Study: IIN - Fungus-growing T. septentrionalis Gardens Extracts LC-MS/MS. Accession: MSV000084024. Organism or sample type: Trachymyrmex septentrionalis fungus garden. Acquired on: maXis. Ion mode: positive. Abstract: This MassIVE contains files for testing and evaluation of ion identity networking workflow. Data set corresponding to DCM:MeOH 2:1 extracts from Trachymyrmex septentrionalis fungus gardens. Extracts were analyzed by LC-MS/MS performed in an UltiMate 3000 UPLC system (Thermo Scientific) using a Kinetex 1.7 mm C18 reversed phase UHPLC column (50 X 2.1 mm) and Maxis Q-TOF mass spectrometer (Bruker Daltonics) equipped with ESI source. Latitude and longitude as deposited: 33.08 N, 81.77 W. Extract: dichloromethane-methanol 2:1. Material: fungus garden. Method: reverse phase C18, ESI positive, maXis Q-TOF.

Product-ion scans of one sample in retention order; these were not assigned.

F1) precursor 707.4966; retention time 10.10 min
peak_mz	Abund (%)
133.968	13
178.156	8
205.115	13
209.080	9
262.178	9
263.227	8
279.185	13
280.197	13
286.979	9
287.156	10
321.159	7
325.188	11
335.160	19
391.301	10
413.201	13
481.305	9
493.284	9
501.139	9
551.315	23
599.491	11
605.287	11
606.374	10
608.368	9
639.482	100
640.474	44
641.469	27
659.531	8
661.409	46
662.418	32
663.432	9
665.263	9
704.504	8
704.960	8
705.225	11
705.431	11
705.500	21

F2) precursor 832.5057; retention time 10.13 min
peak_mz	Abund (%)
138.053	12
149.138	7
160.058	6
216.922	13
217.125	8
220.931	8
236.026	10
258.016	9
259.017	7
294.995	6
311.016	8
343.761	7
343.908	7
347.251	6
415.233	9
439.219	10
440.229	10
457.239	7
520.798	6
551.037	6
552.267	12
554.290	9
576.263	28
578.533	8
582.090	6
599.507	7
600.526	6
600.691	7
625.206	6
721.594	7
730.024	6
771.592	8
813.031	7
829.606	9
830.649	7
832.508	100

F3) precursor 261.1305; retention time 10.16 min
peak_mz	Abund (%)
119.976	12
145.977	12
155.992	8
164.104	6
167.071	10
176.116	7
192.876	8
202.869	6
231.877	7
259.193	7
261.127	100

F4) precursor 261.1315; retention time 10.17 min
peak_mz	Abund (%)
107.058	100
123.088	65
131.092	90
132.955	62
160.057	89
173.073	98
175.094	62
184.097	82
219.988	99
223.893	77
230.861	57
259.128	53

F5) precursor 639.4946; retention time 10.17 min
peak_mz	Abund (%)
241.188	11
281.290	10
301.166	9
303.235	8
337.276	21
338.291	13
359.276	17
360.253	17
374.068	4
411.985	8
423.036	8
457.253	9
469.348	13
491.033	9
591.959	8
607.264	9
621.369	8
630.098	9
637.426	17
637.499	12
639.496	100

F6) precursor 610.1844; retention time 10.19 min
peak_mz	Abund (%)
147.049	8
147.071	14
149.045	22
167.054	9
221.086	39
225.104	11
239.070	18
239.092	37
240.094	16
241.101	12
267.007	46
268.003	12
268.973	9
269.997	12
281.054	44
282.277	9
285.012	38
287.003	13
287.168	9
298.907	8
299.059	42
301.080	11
324.176	10
329.267	8
355.069	100
356.077	39
357.073	13
358.087	9
400.988	34
415.043	12
418.194	8
419.987	9
492.069	9
530.680	11
569.027	9
608.282	14

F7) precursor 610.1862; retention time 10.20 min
peak_mz	Abund (%)
153.053	12
175.009	8
211.061	14
221.083	36
239.089	38
265.005	9
268.988	21
281.055	34
282.053	8
285.007	35
286.008	11
286.176	9
299.060	31
300.058	7
312.810	8
326.963	10
335.151	10
344.975	7
354.999	8
355.070	100
356.057	11
357.063	19
357.084	26
358.068	15
371.089	15
373.068	10
400.980	8
401.982	16
402.959	8
415.031	9
416.939	9
418.996	11
478.992	9
485.953	9
607.356	9
608.474	12

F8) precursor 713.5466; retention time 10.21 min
peak_mz	Abund (%)
115.962	5
124.937	8
135.125	5
171.118	4
178.112	4
185.119	4
225.107	4
227.118	6
267.086	5
281.211	5
286.238	6
309.255	6
336.248	4
337.190	7
341.160	4
363.019	6
371.043	4
386.150	4
409.265	5
433.245	9
433.306	100
434.307	22
435.310	14
451.321	4
540.939	5
573.488	20
575.502	4
583.491	5
625.700	6
666.331	4
672.407	5
695.521	12
698.521	4
711.160	9
711.647	7
713.550	40

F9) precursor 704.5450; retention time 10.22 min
peak_mz	Abund (%)
162.964	13
186.086	12
190.127	19
191.119	13
199.106	12
234.082	13
241.146	12
245.115	28
259.144	11
276.147	11
286.147	40
287.160	16
304.162	100
305.163	42
322.163	46
322.223	11
322.284	21
324.190	13
350.156	78
352.171	20
379.296	12
380.243	17
401.256	13
405.197	12
418.681	17
434.298	45
435.283	20
462.292	46
463.291	23
516.770	11
535.257	12
548.426	14
592.411	12
593.402	11
639.481	14
674.168	11

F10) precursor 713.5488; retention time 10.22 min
peak_mz	Abund (%)
96.922	9
137.969	5
177.158	8
186.137	8
188.225	6
215.048	9
223.117	8
239.177	7
267.175	9
286.111	6
320.261	7
353.309	5
368.839	6
377.326	6
379.323	6
414.260	5
415.298	10
433.308	100
433.462	7
434.310	26
435.320	10
437.175	6
453.165	7
455.208	5
461.210	8
473.436	6
523.460	8
527.279	6
573.354	7
573.494	24
574.491	8
575.494	8
654.281	9
694.428	6
696.529	6
713.543	44

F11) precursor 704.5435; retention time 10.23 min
peak_mz	Abund (%)
145.102	9
175.057	12
188.107	13
190.119	15
191.107	9
203.104	8
218.074	8
227.063	12
227.114	11
244.135	14
245.122	21
259.169	8
261.109	8
261.230	9
268.131	8
276.167	11
286.143	12
287.151	15
304.145	23
322.169	100
323.173	33
350.165	57
351.194	9
391.126	10
393.215	12
430.285	8
434.285	19
462.288	43
463.285	15
464.316	11
479.254	8
574.807	8
593.431	8
701.541	10
702.562	11
704.542	13

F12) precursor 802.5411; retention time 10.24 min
peak_mz	Abund (%)
146.982	100
165.023	15
177.123	12
181.126	17
193.049	11
217.058	14
229.016	18
279.238	12
337.286	12
339.156	16
354.268	13
393.087	13
437.202	11
597.485	29
598.492	19
598.561	13
600.516	13
604.453	12
604.492	14
619.468	48
619.595	11
620.477	21
621.475	32
622.477	15
632.358	11
692.471	14
714.552	12
717.365	12
717.471	13
732.653	13
743.458	26
744.474	32
744.735	11
745.479	24
783.523	18
802.538	55

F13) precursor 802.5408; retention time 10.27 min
peak_mz	Abund (%)
146.977	41
162.979	6
178.057	8
188.013	10
217.077	12
230.918	12
249.162	9
249.992	9
330.000	8
379.309	8
383.262	15
430.350	9
469.191	6
475.139	11
502.332	9
561.389	14
565.003	7
575.500	17
576.508	9
597.488	30
599.151	15
619.467	100
620.473	45
621.474	19
622.464	8
639.483	11
693.178	13
693.471	12
705.529	9
735.651	15
742.023	8
743.442	18
744.444	8
744.488	8
799.539	10
802.529	35

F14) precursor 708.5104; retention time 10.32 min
peak_mz	Abund (%)
439.077	24
440.141	17
495.130	73
495.187	37
495.233	43
495.285	72
495.330	93
496.337	42
551.162	49
551.203	64
551.298	48
551.373	100
552.227	24
552.399	38
553.414	16
586.987	18
607.207	42
607.272	39
607.301	34
607.392	71
607.447	88
608.204	34
608.319	22
608.454	52
609.418	22
663.250	28
663.307	22
663.362	28
663.398	20
663.488	91
663.543	52
664.264	17
664.399	26
664.453	26
664.511	36
665.530	18

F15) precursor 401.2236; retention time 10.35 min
peak_mz	Abund (%)
117.942	16
126.918	14
148.089	13
148.135	16
149.993	13
173.160	15
173.178	18
174.172	18
189.151	18
191.137	22
210.923	13
213.006	15
229.950	15
248.106	16
264.136	23
266.072	14
291.087	21
298.006	20
309.961	15
324.690	18
325.165	18
325.196	16
325.658	24
326.207	19
345.184	17
351.017	16
352.676	36
352.723	82
353.096	16
353.172	33
353.212	100
353.699	88
354.192	30
354.222	14
367.004	17
380.720	16

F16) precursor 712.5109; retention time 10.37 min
peak_mz	Abund (%)
439.235	18
440.242	16
495.163	17
495.221	8
495.302	61
496.150	23
496.196	7
496.300	93
497.200	12
497.304	22
551.194	10
551.220	13
551.308	10
551.369	52
552.214	25
552.267	15
552.321	29
552.367	100
553.282	10
553.383	29
607.291	7
607.439	30
608.258	20
608.314	18
608.353	17
608.437	85
609.280	7
609.442	30
610.454	9
663.491	12
663.505	14
664.300	6
664.420	12
664.510	44
665.510	19
666.514	7

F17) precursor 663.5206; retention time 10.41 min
peak_mz	Abund (%)
201.180	10
230.961	11
257.080	10
308.109	11
439.130	17
439.210	42
439.242	41
440.110	17
440.157	19
440.222	19
444.166	11
495.152	23
495.189	19
495.233	49
495.281	100
495.310	97
496.279	54
497.271	11
497.313	12
551.224	11
551.358	78
552.303	21
552.363	34
554.352	11
607.209	9
607.250	14
607.342	13
607.401	28
607.447	35
608.289	9
608.372	19
608.428	18
608.450	20
619.314	9
641.528	12
661.373	9

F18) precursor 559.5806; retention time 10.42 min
peak_mz	Abund (%)
117.934	50
119.059	100
199.105	66
253.047	37
271.010	42
280.706	38
280.973	17
287.157	56
306.281	40
307.004	25
313.311	36
330.779	28
501.334	21
511.377	34

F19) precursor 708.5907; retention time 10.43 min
peak_mz	Abund (%)
439.183	8
439.249	22
495.145	24
495.236	15
495.311	74
496.149	7
496.219	7
496.245	8
496.294	17
496.323	26
551.184	25
551.239	32
551.332	61
551.390	100
552.262	17
552.335	13
552.376	22
553.340	7
553.391	14
607.229	33
607.281	13
607.342	35
607.454	48
608.241	8
608.301	9
608.374	14
608.470	29
609.453	7
663.295	14
663.395	16
663.525	37
664.271	9
664.399	9
664.517	17
664.533	18
665.532	11

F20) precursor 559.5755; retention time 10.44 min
peak_mz	Abund (%)
106.963	4
168.977	2
173.032	3
191.030	3
207.111	3
286.066	2
298.902	2
327.785	3
337.754	3
423.036	2
424.974	3
452.873	2
493.120	2
543.180	2
550.747	2
559.571	100

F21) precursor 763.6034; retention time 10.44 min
peak_mz	Abund (%)
97.109	13
101.073	35
102.020	13
102.118	11
115.962	13
120.937	15
120.957	12
120.970	18
163.952	13
164.019	100
182.011	20
313.137	11
370.124	12
438.862	11
559.550	10
599.448	28
599.520	18
599.565	15
600.361	10
600.487	12
621.406	13
621.506	40
622.424	19
622.507	17
622.562	11
622.601	13
623.514	12
681.004	15
687.182	13
705.552	11
719.262	14
719.451	22
719.511	22
720.488	11
740.525	10
761.137	11

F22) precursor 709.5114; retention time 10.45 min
peak_mz	Abund (%)
495.195	13
495.266	16
495.330	24
496.318	14
551.195	17
551.244	21
551.285	23
551.324	34
551.387	56
552.319	13
552.394	28
607.263	18
607.312	25
607.386	64
607.465	75
608.206	7
608.239	8
608.294	9
608.387	37
608.452	33
609.402	18
609.469	8
621.897	8
663.285	12
663.360	24
663.452	86
663.526	100
664.305	13
664.399	10
664.460	36
664.527	50
665.416	8
665.500	8
665.541	12
707.237	8
709.518	11

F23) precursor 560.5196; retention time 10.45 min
peak_mz	Abund (%)
190.953	67
273.097	52
277.084	71
282.271	69
308.128	61
320.989	100
344.836	45
387.293	83
411.739	91
412.968	88
461.235	69
515.393	56
524.938	34
548.456	50
552.022	34
553.018	60
554.153	38
556.976	33
558.082	34

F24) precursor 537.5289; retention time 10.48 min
peak_mz	Abund (%)
95.994	3
173.083	4
180.209	5
184.977	3
188.199	4
207.042	5
260.882	3
281.245	5
281.275	11
281.311	13
282.205	20
282.281	100
283.195	3
283.275	15
283.305	22
284.281	3
285.302	3
299.224	4
299.305	14
299.335	10
300.352	7
307.717	6
310.314	4
311.328	4
318.790	6
363.783	4
379.789	3
381.844	4
399.266	3
401.186	3
415.951	5
424.979	3
454.866	6
493.987	4
510.316	4
535.409	4

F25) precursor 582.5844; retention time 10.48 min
peak_mz	Abund (%)
237.234	7
246.060	6
254.177	9
268.299	11
281.265	9
281.320	6
282.201	20
282.269	100
283.198	4
283.276	23
284.313	10
299.304	26
299.328	14
300.265	5
300.309	22
371.090	5
421.337	5
477.155	6
481.465	6
537.376	9
537.420	8
537.511	6
537.579	13
538.543	5

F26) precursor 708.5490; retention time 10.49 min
peak_mz	Abund (%)
147.100	5
158.958	4
297.258	4
319.225	6
430.237	4
439.196	17
495.169	6
495.263	95
496.165	4
496.206	7
496.265	52
497.287	10
499.426	3
505.270	3
511.142	3
551.235	6
551.326	100
551.416	4
552.265	4
552.332	27
552.482	5
553.335	3
607.274	3
607.392	56
607.469	3
608.391	29
609.396	14
625.841	3
663.454	57
664.456	44
665.451	7
691.445	4
704.972	6
705.407	3
705.538	3
706.117	4

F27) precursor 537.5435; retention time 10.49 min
peak_mz	Abund (%)
145.013	3
172.006	4
175.046	3
239.166	3
254.245	5
261.985	4
264.254	3
274.789	2
280.883	3
281.297	27
282.276	100
283.280	19
284.278	2
290.785	2
299.264	2
299.305	19
300.296	4
318.782	3
327.342	3
336.791	3
381.801	5
423.194	3
441.141	3
453.783	6
453.973	2
469.200	3
476.304	2
498.002	2
499.263	2

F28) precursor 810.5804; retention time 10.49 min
peak_mz	Abund (%)
108.054	4
109.108	3
120.962	4
138.054	12
138.982	3
150.091	2
151.116	2
163.032	3
170.966	2
209.945	3
218.015	2
236.027	100
237.031	15
319.216	3
419.884	2
427.036	2
434.230	2
575.499	13
576.501	7
577.491	2
597.484	9
598.492	6
601.509	3
635.168	3
666.307	3
670.295	2
695.461	7
696.466	3
741.499	3
751.489	2
806.527	2

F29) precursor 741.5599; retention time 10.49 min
peak_mz	Abund (%)
125.135	12
133.974	7
142.944	10
161.146	17
171.110	10
193.157	10
197.076	9
221.086	8
245.227	15
263.239	15
292.112	9
306.278	9
337.203	13
337.278	8
338.288	13
355.183	9
389.249	7
408.366	7
411.230	8
428.987	7
441.010	7
453.065	9
461.165	9
461.195	9
463.284	10
559.521	7
596.907	9
599.500	100
600.490	31
601.513	10
601.562	9
603.509	10
607.488	9
674.586	7
686.477	7
738.493	8

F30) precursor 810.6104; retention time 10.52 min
peak_mz	Abund (%)
95.093	6
117.084	5
138.054	18
138.147	5
161.020	4
184.886	4
218.019	9
225.842	3
236.028	100
236.116	4
237.045	9
237.107	3
245.219	3
263.257	4
297.073	3
415.215	4
429.290	5
493.045	4
521.004	4
575.512	25
575.568	3
576.522	8
577.516	5
597.490	12
598.480	7
601.522	5
685.403	4
695.463	15
696.455	6
727.990	6
741.517	3
749.490	4
766.372	5
771.034	3
806.580	4
807.506	3

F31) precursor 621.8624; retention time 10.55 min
peak_mz	Abund (%)
119.960	23
135.959	18
267.869	21
284.744	24
292.886	23
309.139	20
310.905	22
331.979	18
369.254	21
386.981	21
393.982	21
405.079	21
414.031	34
416.959	18
456.051	28
477.051	20
477.920	33
478.011	30
478.054	30
484.358	21
487.998	30
506.166	26
539.681	20
539.863	47
539.970	32
540.054	100
541.053	19
542.247	27
556.995	20
558.047	85
558.105	19
560.712	24
602.062	22
619.308	27
619.440	36
619.482	21

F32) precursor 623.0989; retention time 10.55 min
peak_mz	Abund (%)
115.973	15
123.006	13
126.002	16
250.832	13
250.999	13
275.846	13
289.955	20
329.994	15
331.948	21
372.275	16
393.961	18
394.009	33
414.030	13
415.963	15
416.012	35
455.868	15
456.029	19
476.016	24
476.049	23
477.879	13
477.925	16
477.984	13
478.042	53
495.988	14
539.805	18
539.844	24
539.893	23
540.056	100
557.838	14
557.879	20
558.030	33
558.070	52
559.087	13
620.779	15
621.402	18
623.100	79

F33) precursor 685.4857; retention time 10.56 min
peak_mz	Abund (%)
115.973	6
117.966	12
238.091	5
389.894	8
399.185	5
447.324	6
459.029	5
473.008	6
615.301	27
615.357	9
615.422	14
615.551	64
616.191	5
616.311	9
616.347	6
616.418	10
616.470	7
616.521	22
616.564	28
617.318	8
617.360	7
617.494	8
618.565	7
661.041	9
671.258	12
683.072	7
683.225	6
683.657	5
685.495	100

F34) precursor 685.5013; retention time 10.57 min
peak_mz	Abund (%)
133.933	42
148.928	29
301.017	40
325.170	25
325.198	49
396.279	31
406.222	24
513.080	32
520.219	41
563.391	24
563.530	22
598.632	19
615.457	100
615.557	35
616.468	55
616.517	66
618.565	28
619.465	29
641.630	35
642.565	39
651.430	25
668.226	20
670.843	40
681.315	15
683.271	21

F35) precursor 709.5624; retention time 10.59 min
peak_mz	Abund (%)
117.959	3
150.076	3
158.972	5
191.045	3
259.131	3
260.153	4
301.023	4
301.056	4
325.205	3
332.998	4
335.259	3
336.280	3
358.275	6
439.206	8
495.265	18
496.263	11
507.412	4
543.018	3
551.282	4
551.332	23
552.329	15
553.343	3
607.382	8
608.388	17
611.475	3
641.506	100
642.409	3
642.511	49
643.514	8
663.448	11
664.457	10
686.975	4
687.143	4
687.807	5
706.452	5
707.421	5

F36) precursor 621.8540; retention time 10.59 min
peak_mz	Abund (%)
181.081	6
245.939	11
269.935	14
287.932	7
288.988	6
310.936	8
311.002	10
329.963	8
330.999	9
331.954	21
333.948	8
349.956	6
351.956	12
353.919	6
353.951	19
371.964	9
372.031	6
373.957	10
374.042	7
376.945	6
391.962	7
393.969	25
413.974	20
414.978	8
415.967	23
457.968	7
475.989	18
476.989	10
477.986	30
478.990	8
494.001	7
540.005	100
542.006	6
558.012	35
559.027	9
619.351	7

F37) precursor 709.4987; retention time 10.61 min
peak_mz	Abund (%)
204.989	8
231.029	5
231.105	7
301.061	10
307.098	7
402.328	7
409.256	6
439.247	9
440.195	6
443.928	6
495.262	15
495.319	7
496.294	5
497.173	8
520.288	6
551.331	24
552.340	6
552.375	7
570.399	6
607.396	29
607.468	8
608.362	6
608.405	13
622.041	10
640.421	7
641.344	8
641.524	100
642.513	23
642.610	6
643.498	12
644.529	7
663.458	23
665.471	20
705.820	6
707.198	8
707.612	6

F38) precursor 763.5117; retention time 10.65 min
peak_mz	Abund (%)
101.069	10
120.967	39
123.114	9
145.998	9
164.007	100
173.981	9
178.011	10
224.905	8
265.056	10
291.145	8
301.188	8
329.098	8
369.255	9
421.293	8
439.216	16
448.355	14
493.335	8
494.348	17
599.504	48
600.512	25
603.580	8
605.459	8
606.474	14
619.435	10
621.484	38
622.484	13
623.497	13
629.506	9
650.475	11
662.562	8
705.454	11
719.466	16
720.460	13
760.497	11
760.565	9
761.373	8

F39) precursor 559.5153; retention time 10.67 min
peak_mz	Abund (%)
192.174	14
302.825	9
365.148	15
515.339	14
559.513	100

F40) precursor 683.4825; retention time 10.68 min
peak_mz	Abund (%)
117.958	12
226.960	10
337.261	12
352.025	7
359.250	6
363.212	5
438.293	14
507.162	9
548.982	11
579.324	6
590.978	8
591.302	6
591.344	4
599.266	6
608.322	10
608.464	12
613.597	9
614.072	11
615.376	5
615.402	7
615.495	100
615.579	7
616.251	9
616.489	64
617.259	5
617.508	12
629.430	5
641.435	7
644.027	10
664.457	5
680.492	9
681.281	37
